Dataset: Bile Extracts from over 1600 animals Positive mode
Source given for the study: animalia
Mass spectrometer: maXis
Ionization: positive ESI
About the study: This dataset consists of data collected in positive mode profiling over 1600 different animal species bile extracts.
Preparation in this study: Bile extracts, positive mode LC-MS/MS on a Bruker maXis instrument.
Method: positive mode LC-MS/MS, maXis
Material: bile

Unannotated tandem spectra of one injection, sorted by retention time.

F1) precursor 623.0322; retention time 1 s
[287.953,41],[289.946,75],[331.954,104],[351.961,107],[353.959,45],[393.971,182],[413.977,141],[415.974,119],[455.990,183],[457.984,77],[475.994,231],[477.990,398],[478.993,48],[540.005,999],[541.008,139],[558.014,315],[559.021,49],[623.034,906]

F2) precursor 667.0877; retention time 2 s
[440.218,50],[455.890,45],[477.999,59],[539.990,191],[558.012,47],[621.941,145],[622.032,999],[622.973,81],[623.027,193],[624.979,47]

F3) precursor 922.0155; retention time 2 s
[212.911,55],[320.933,50],[790.000,77],[922.013,999]

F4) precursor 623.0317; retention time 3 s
[269.937,42],[289.946,48],[290.930,43],[311.951,45],[331.954,106],[333.951,54],[351.959,107],[373.968,44],[391.973,42],[393.969,218],[413.979,120],[415.971,129],[455.989,198],[457.981,71],[475.993,204],[477.917,41],[477.989,416],[478.985,48],[540.006,999],[541.006,124],[558.016,332],[559.022,42],[623.033,915]

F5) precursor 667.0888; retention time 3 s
[476.004,103],[477.993,81],[539.953,60],[540.999,63],[558.011,47],[621.861,83],[621.930,143],[622.025,999],[623.044,99]

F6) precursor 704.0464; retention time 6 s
[152.082,47],[422.965,43],[481.911,43],[508.784,42],[582.027,52],[602.026,141],[622.025,42],[643.859,43],[644.009,999],[644.932,47],[645.029,178]

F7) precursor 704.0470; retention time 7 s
[331.955,87],[388.081,49],[602.016,217],[622.057,59],[643.667,54],[643.811,57],[643.887,88],[644.004,999],[645.014,149],[645.995,52]

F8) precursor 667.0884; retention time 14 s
[158.967,111],[226.950,275],[288.923,61],[477.984,42],[540.007,62],[622.028,999],[623.030,134]

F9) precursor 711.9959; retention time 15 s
[106.949,79],[108.947,76],[158.965,300],[169.989,630],[171.985,105],[174.938,111],[185.955,80],[216.921,94],[220.932,151],[226.911,115],[226.951,999],[232.895,308],[234.894,205],[237.972,355],[242.922,566],[272.945,90],[288.925,142],[304.897,152],[305.904,125],[305.961,921],[306.956,89],[316.982,85],[362.922,122],[372.879,73],[373.948,84],[378.870,79],[430.915,168],[441.932,94]

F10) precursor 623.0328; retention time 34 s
[287.948,43],[289.939,55],[290.930,45],[291.939,44],[329.958,54],[331.955,147],[333.947,42],[351.959,100],[353.959,69],[373.965,41],[391.970,43],[393.969,270],[395.966,43],[413.977,154],[415.973,186],[455.986,221],[457.988,67],[475.994,256],[477.988,462],[478.976,48],[540.004,999],[541.011,121],[558.016,397],[559.022,68],[623.034,888]

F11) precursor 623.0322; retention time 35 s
[125.994,42],[269.937,42],[289.943,41],[290.926,52],[291.935,38],[309.946,41],[329.960,56],[331.956,129],[333.952,40],[351.957,97],[353.955,39],[373.966,58],[393.970,176],[394.967,38],[395.960,44],[413.979,159],[415.971,148],[455.988,193],[457.986,61],[475.993,261],[477.990,377],[478.983,46],[540.007,935],[541.010,147],[558.018,350],[559.026,52],[623.032,999]

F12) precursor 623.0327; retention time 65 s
[269.938,44],[287.947,49],[289.945,42],[290.928,58],[311.948,44],[331.955,112],[333.948,38],[351.961,79],[353.960,55],[373.966,48],[393.968,227],[395.968,63],[413.977,142],[415.970,147],[455.988,161],[457.983,71],[475.995,209],[477.988,316],[478.991,53],[540.006,948],[541.009,115],[558.017,322],[623.033,999]

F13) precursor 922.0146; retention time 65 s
[181.084,67],[301.074,43],[922.007,999]

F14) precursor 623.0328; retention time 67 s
[269.938,65],[287.947,65],[289.944,76],[290.926,53],[291.942,52],[331.954,155],[351.958,93],[353.960,60],[393.969,264],[395.970,53],[413.975,168],[415.975,162],[416.962,44],[455.984,216],[457.982,58],[475.993,243],[477.987,373],[478.982,49],[540.008,999],[541.010,137],[558.018,382],[623.030,929]

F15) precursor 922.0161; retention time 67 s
[921.791,42],[921.895,123],[922.019,999]

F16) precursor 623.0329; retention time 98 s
[245.938,43],[287.941,41],[289.947,77],[290.929,51],[291.934,43],[329.958,43],[331.954,118],[333.949,46],[351.960,90],[353.958,63],[373.963,40],[393.968,216],[395.962,44],[413.973,131],[415.975,135],[455.985,170],[457.986,75],[475.992,221],[477.990,416],[478.979,42],[540.005,999],[541.013,116],[558.018,337],[623.031,923]

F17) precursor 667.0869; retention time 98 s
[351.956,52],[393.931,51],[393.965,98],[477.977,43],[539.991,115],[558.012,53],[601.996,43],[622.026,999],[623.028,181],[624.042,45]

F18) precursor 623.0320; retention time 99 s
[287.949,42],[289.941,76],[290.930,43],[291.943,40],[331.954,122],[351.959,87],[353.955,55],[373.966,46],[393.969,193],[395.964,43],[413.976,140],[415.971,126],[455.987,193],[457.983,84],[475.996,223],[477.988,356],[478.972,45],[540.007,999],[541.009,114],[558.020,302],[559.016,55],[623.033,913]

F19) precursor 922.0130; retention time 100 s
[488.868,37],[644.017,45],[677.935,60],[789.990,48],[922.016,999]

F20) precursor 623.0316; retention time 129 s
[269.940,55],[287.948,52],[289.943,81],[291.938,48],[329.955,46],[331.956,120],[351.961,107],[353.958,63],[373.955,44],[393.971,245],[395.974,47],[413.979,164],[415.971,124],[455.986,179],[457.985,62],[475.996,185],[477.987,337],[478.981,55],[540.006,999],[541.011,124],[558.017,330],[559.016,42],[623.031,857]

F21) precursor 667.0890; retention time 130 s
[248.978,45],[441.125,46],[477.986,65],[539.989,66],[540.023,94],[540.441,46],[557.992,49],[621.836,51],[621.949,131],[622.029,999],[622.881,64],[623.033,128]

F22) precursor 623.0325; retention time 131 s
[204.975,40],[245.939,42],[247.934,41],[287.945,51],[289.944,66],[290.929,54],[311.953,40],[331.953,138],[351.958,78],[352.944,49],[353.954,45],[393.970,223],[395.956,45],[413.978,122],[415.973,135],[416.957,42],[455.988,195],[457.982,68],[475.995,229],[477.989,402],[478.988,53],[540.007,999],[541.007,136],[558.018,331],[623.032,911]

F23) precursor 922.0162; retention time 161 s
[209.081,52],[258.103,47],[301.075,999],[301.139,43],[302.032,42],[302.070,156],[303.071,106],[537.955,47],[644.024,59],[676.844,50],[922.014,941]

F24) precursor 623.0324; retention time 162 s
[125.992,50],[269.940,50],[287.949,44],[289.944,79],[290.926,45],[291.938,59],[331.953,119],[351.960,99],[353.953,49],[393.973,229],[395.966,46],[413.976,133],[415.972,159],[455.989,193],[457.983,74],[475.996,191],[477.988,426],[540.006,999],[541.007,129],[558.016,345],[623.032,922]

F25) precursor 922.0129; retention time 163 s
[301.012,128],[301.072,674],[302.075,209],[303.073,83],[309.129,51],[316.138,61],[477.056,52],[568.192,67],[644.005,79],[677.930,52],[756.528,51],[789.993,132],[922.014,999]

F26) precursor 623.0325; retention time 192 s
[125.994,62],[269.940,52],[287.947,44],[289.943,93],[290.928,47],[291.940,58],[329.958,43],[331.954,134],[333.953,59],[351.961,87],[353.951,51],[373.964,59],[393.971,250],[395.965,49],[411.982,43],[413.975,147],[415.972,162],[416.961,44],[455.990,200],[457.984,67],[475.995,250],[477.989,367],[478.984,57],[540.005,999],[541.007,133],[558.017,350],[623.033,938]

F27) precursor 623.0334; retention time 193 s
[125.993,61],[287.946,48],[289.939,67],[290.925,49],[329.961,42],[331.956,118],[333.950,55],[351.959,96],[353.957,61],[373.962,40],[393.970,233],[395.965,48],[413.975,146],[415.972,164],[455.983,223],[457.988,72],[475.995,261],[477.990,393],[478.991,68],[540.006,999],[541.011,117],[558.016,351],[559.017,46],[623.033,927]

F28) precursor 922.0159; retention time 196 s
[175.108,44],[217.166,44],[306.154,57],[309.197,47],[335.217,56],[358.153,49],[371.260,48],[402.231,65],[493.744,44],[540.165,51],[558.231,48],[789.972,74],[922.009,999]

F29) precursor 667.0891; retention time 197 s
[126.023,61],[184.076,43],[379.107,41],[477.995,44],[478.212,44],[540.006,69],[544.282,73],[568.205,57],[570.226,62],[621.855,49],[621.966,213],[622.027,999],[622.959,50],[623.019,122],[629.199,45]

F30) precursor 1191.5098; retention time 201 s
[337.247,91],[338.255,46],[462.265,999],[463.265,242],[464.274,79],[480.275,391],[481.280,178],[482.283,47],[496.276,121],[497.258,44],[498.285,266],[499.294,54],[514.283,121],[516.291,75]

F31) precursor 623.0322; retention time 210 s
[269.938,47],[287.948,41],[289.944,62],[290.928,44],[291.938,45],[331.954,126],[351.962,89],[353.954,48],[393.971,250],[413.977,161],[415.975,159],[455.987,197],[457.979,62],[475.995,257],[477.991,389],[478.983,44],[540.006,999],[541.008,126],[558.018,355],[559.021,46],[623.033,943]

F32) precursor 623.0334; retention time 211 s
[269.938,54],[289.946,71],[291.938,41],[329.960,40],[331.954,106],[333.951,40],[351.959,88],[353.959,60],[373.963,45],[393.971,222],[413.977,150],[415.972,135],[455.989,197],[457.983,65],[475.991,203],[477.988,376],[478.262,146],[478.985,58],[479.270,52],[496.274,60],[540.006,999],[541.007,116],[558.017,340],[559.016,41],[623.032,916]

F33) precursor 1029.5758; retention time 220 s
[337.252,123],[462.266,999],[463.271,288],[464.268,67],[478.261,41],[480.277,434],[481.281,115],[498.286,164],[512.267,89],[516.298,207],[517.301,56]

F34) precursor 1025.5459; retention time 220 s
[337.252,163],[460.253,50],[462.266,999],[463.268,240],[464.271,49],[478.260,77],[480.277,455],[481.280,94],[494.256,79],[496.268,41],[498.286,142],[510.250,90],[512.266,188],[513.270,61],[514.273,50],[516.300,156]

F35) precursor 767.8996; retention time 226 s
[126.024,49],[333.221,66],[335.235,58],[351.231,118],[369.241,120],[460.251,93],[476.246,107],[478.261,165],[479.265,43],[494.256,999],[495.259,292],[496.268,344],[497.273,95],[512.266,443],[513.270,141],[514.277,159],[515.280,41]

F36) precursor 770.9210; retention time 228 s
[335.237,182],[336.241,52],[353.248,70],[460.251,290],[461.255,92],[478.261,534],[479.264,158],[480.263,51],[496.272,999],[497.275,306],[498.273,86],[514.283,490],[515.285,150],[516.284,42]

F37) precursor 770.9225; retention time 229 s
[335.237,180],[336.240,44],[353.248,67],[460.251,280],[461.255,85],[478.261,523],[479.266,160],[480.263,49],[496.272,999],[497.275,299],[498.273,90],[514.282,498],[515.286,154],[516.283,49]

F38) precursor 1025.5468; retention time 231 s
[335.237,116],[353.249,49],[460.252,219],[461.255,60],[478.261,468],[479.265,130],[496.272,999],[497.275,258],[498.273,60],[514.283,565],[515.285,145]

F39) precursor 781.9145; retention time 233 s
[335.236,137],[353.249,57],[411.248,126],[460.252,218],[461.256,67],[478.261,421],[479.266,135],[480.261,51],[496.272,702],[497.275,241],[498.272,61],[514.283,359],[515.286,104],[518.252,49],[534.246,84],[536.264,999],[537.270,266],[538.268,111]

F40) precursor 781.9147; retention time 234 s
[335.236,148],[353.249,58],[411.250,141],[460.250,222],[461.253,54],[478.262,361],[479.265,145],[480.262,51],[496.272,666],[497.276,210],[498.276,67],[514.284,317],[515.283,93],[518.255,60],[534.249,81],[536.265,999],[537.269,279],[538.268,89]

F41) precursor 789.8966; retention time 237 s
[335.235,262],[336.246,54],[353.246,87],[411.261,61],[460.250,290],[461.257,97],[478.264,615],[479.262,143],[480.265,61],[496.157,42],[496.271,999],[497.276,331],[498.273,59],[514.281,370],[515.279,132],[534.219,61],[534.248,58],[536.266,559],[537.268,178],[538.270,57],[552.245,47],[558.246,76]

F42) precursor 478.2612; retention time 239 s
[107.083,221],[126.023,999],[133.101,253],[145.103,216],[147.111,199],[157.102,200],[175.113,292],[187.150,210],[197.136,249],[199.149,364],[208.063,536],[209.133,245],[211.150,392],[213.165,251],[223.148,225],[225.159,290],[227.145,235],[229.159,322],[241.163,244],[243.175,688],[317.226,191],[335.234,749],[336.248,237],[337.250,226],[353.248,732],[354.255,312],[368.184,194],[478.259,568]

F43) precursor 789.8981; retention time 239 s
[126.024,57],[335.233,217],[336.245,40],[353.249,199],[354.241,60],[371.264,51],[411.256,61],[460.194,43],[460.251,241],[461.245,51],[478.260,999],[479.260,350],[480.269,108],[496.271,730],[497.279,230],[498.288,56],[514.280,272],[515.287,77],[518.248,43],[534.222,112],[535.234,40],[536.266,558],[537.268,145],[538.270,41],[552.226,66],[558.247,93]

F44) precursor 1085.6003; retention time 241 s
[460.254,110],[461.253,57],[462.266,89],[478.261,332],[479.262,103],[480.265,88],[496.273,122],[498.285,61],[500.280,77],[514.281,150],[516.278,55],[518.295,189],[519.297,86],[534.289,100],[536.302,540],[537.305,195],[538.303,77],[550.272,66],[552.298,275],[553.305,92],[554.313,864],[555.319,343],[556.315,69],[570.312,310],[571.311,98],[572.324,999],[573.329,401],[574.330,91]

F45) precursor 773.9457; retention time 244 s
[337.252,152],[462.267,999],[463.269,295],[464.267,86],[480.276,424],[481.280,126],[498.287,283],[499.290,82],[516.297,109]

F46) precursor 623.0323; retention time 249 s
[287.948,48],[289.945,78],[290.926,47],[329.959,45],[331.954,107],[351.961,70],[353.956,46],[373.963,44],[393.969,174],[413.978,157],[415.974,164],[455.987,181],[457.984,47],[475.995,210],[477.990,382],[478.987,48],[540.006,988],[541.007,116],[558.017,332],[559.020,40],[623.031,999]

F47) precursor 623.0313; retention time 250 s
[269.936,51],[287.947,55],[289.945,71],[290.929,46],[291.940,45],[329.958,45],[331.954,133],[333.947,42],[351.962,96],[353.957,56],[393.971,215],[413.977,152],[415.973,153],[455.988,231],[457.982,66],[475.992,242],[477.989,380],[478.987,53],[540.006,999],[541.009,113],[558.017,339],[559.019,48],[623.032,920]

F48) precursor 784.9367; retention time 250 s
[337.253,161],[413.264,89],[462.265,879],[463.271,290],[464.267,92],[480.275,411],[481.280,125],[498.286,232],[499.298,83],[502.259,92],[516.298,89],[520.270,217],[521.274,81],[538.281,999],[539.284,274],[540.280,103]

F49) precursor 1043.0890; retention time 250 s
[462.267,643],[463.272,220],[464.265,66],[480.277,671],[481.278,192],[482.279,74],[498.287,714],[499.291,198],[500.289,66],[516.299,483],[517.304,117],[518.301,57],[520.274,64],[538.281,999],[539.285,286],[540.282,114],[1031.594,390],[1032.598,260],[1033.602,143],[1034.588,41]

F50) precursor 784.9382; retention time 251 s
[319.242,43],[337.251,175],[338.259,52],[395.255,64],[413.267,90],[462.267,954],[463.268,315],[464.265,75],[480.278,371],[481.281,120],[482.276,49],[484.252,54],[498.288,193],[499.295,69],[502.260,101],[516.301,67],[520.271,257],[521.274,88],[538.281,999],[539.283,340],[540.286,87]

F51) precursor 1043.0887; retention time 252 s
[337.252,46],[462.268,616],[463.272,196],[464.263,51],[480.278,619],[481.283,174],[482.282,45],[498.288,596],[499.290,219],[500.284,80],[516.298,416],[517.305,132],[518.297,46],[520.269,83],[538.280,999],[539.284,295],[540.279,94],[1031.593,411],[1032.594,245],[1033.602,133],[1034.588,45]
